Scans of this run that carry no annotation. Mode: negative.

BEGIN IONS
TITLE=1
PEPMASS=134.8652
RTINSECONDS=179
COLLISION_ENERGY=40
108.0318 1
134.8654 100
END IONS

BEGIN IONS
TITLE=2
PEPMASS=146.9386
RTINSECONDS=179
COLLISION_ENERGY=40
44.9982 8
56.9433 3
58.9589 38
61.9884 100
100.9335 3
102.9024 2
102.9488 63
146.9387 3
END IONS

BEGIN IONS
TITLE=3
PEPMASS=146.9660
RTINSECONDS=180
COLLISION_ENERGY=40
44.9983 8
56.9433 4
58.9590 35
61.9884 100
100.9331 2
102.9022 2
102.9488 54
146.9661 6
END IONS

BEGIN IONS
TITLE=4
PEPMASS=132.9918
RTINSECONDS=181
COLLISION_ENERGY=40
68.9958 100
71.0140 35
112.9860 90
115.0040 76
END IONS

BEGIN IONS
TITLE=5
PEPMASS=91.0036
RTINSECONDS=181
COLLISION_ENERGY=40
44.9982 100
END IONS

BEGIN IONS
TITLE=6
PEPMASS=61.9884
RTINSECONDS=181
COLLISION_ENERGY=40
61.9884 100
END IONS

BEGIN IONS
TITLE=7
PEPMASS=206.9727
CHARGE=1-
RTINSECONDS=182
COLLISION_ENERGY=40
75.0033 21
94.9927 2
118.9931 69
162.9829 100
202.0788 41
203.0831 8
206.9729 66
END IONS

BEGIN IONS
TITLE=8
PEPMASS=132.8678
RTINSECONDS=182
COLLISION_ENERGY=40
68.9958 2
71.0139 1
112.9855 2
115.0038 1
132.8679 100
END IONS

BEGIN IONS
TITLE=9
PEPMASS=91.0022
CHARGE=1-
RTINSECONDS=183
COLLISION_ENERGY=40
44.9982 98
46.0016 100
END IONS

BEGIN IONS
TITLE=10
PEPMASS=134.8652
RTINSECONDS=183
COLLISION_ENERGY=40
134.8385 1
134.8654 100
134.9018 1
END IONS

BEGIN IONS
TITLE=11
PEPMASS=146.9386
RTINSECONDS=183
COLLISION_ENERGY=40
44.9982 4
58.9590 20
61.9884 100
102.9488 29
END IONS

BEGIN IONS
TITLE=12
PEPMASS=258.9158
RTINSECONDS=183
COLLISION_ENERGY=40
50.0357 3
58.9591 13
102.9487 91
146.9389 72
184.9509 6
190.9285 27
191.0561 7
202.0789 100
202.1030 3
203.0828 18
212.9469 11
230.9573 5
END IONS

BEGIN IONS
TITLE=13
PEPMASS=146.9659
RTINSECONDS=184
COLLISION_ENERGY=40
44.9982 3
58.9590 17
61.9884 100
102.9488 26
146.9660 6
END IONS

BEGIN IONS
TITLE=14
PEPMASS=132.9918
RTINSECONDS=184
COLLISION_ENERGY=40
68.9957 66
71.0138 31
112.9855 100
115.0038 59
END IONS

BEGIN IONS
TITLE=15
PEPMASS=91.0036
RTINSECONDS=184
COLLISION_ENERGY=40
44.9982 100
END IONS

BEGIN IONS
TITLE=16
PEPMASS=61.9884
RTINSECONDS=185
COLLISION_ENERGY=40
61.9884 100
END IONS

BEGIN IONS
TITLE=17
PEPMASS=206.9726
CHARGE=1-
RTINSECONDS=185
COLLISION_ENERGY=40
73.0299 4
75.0036 15
118.9929 58
162.9829 79
202.0790 100
202.1031 4
203.0827 18
206.9729 56
END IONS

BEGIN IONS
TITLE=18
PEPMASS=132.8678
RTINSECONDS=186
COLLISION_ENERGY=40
68.9958 1
112.9857 1
115.0036 1
132.8679 100
END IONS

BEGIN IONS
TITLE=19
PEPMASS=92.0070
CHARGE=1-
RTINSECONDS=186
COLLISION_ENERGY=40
44.9982 100
46.0016 93
END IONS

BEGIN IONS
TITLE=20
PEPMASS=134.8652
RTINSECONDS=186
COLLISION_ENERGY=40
134.8381 1
134.8654 100
134.9033 1
END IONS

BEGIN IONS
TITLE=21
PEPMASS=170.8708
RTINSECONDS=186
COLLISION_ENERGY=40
125.8739 3
126.8811 100
170.8713 5
END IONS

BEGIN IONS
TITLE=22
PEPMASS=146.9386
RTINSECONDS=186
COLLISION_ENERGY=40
44.9982 2
58.9590 12
61.9884 100
102.9488 18
END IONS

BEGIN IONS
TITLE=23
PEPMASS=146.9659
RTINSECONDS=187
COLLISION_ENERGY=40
44.9983 2
58.9589 11
61.9884 100
102.9488 18
146.9660 6
END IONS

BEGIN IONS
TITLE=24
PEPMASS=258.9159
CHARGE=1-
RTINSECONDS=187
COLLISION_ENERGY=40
58.9589 13
62.9275 3
102.9488 100
146.9387 82
190.9282 34
191.0560 9
196.1234 3
202.0790 88
203.0827 15
212.9477 4
227.0386 3
227.0730 3
END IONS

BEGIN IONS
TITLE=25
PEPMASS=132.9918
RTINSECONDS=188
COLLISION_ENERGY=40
68.9957 87
71.0139 38
112.9856 100
115.0036 73
END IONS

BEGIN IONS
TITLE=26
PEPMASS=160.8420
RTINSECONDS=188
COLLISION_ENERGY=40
44.9982 4
73.0289 3
160.8422 100
END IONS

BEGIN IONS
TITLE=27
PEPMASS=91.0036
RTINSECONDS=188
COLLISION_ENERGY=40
44.9982 100
END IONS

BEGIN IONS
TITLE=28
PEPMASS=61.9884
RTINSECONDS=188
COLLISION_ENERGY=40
61.9884 100
END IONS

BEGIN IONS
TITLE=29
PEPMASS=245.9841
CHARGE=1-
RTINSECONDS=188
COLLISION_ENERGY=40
61.9884 100
89.9718 2
202.0788 88
203.0827 9
END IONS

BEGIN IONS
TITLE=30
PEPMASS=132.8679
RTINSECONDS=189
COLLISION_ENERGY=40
68.9957 1
71.0140 1
112.9858 1
115.0035 1
132.8679 100
END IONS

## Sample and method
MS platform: Thermo Orbitrap Exploris 240
Sample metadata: run type: pooled QC; treatment factor: No Treatment; material: Plant; tissue factor: Pooled Sample; chromatography: HILIC; Acquity BEH (50 mm length × 2.1 mm i.d. 1.7 µm particle size)
Project: Untargeted analysis of Gastrolobium bilobum
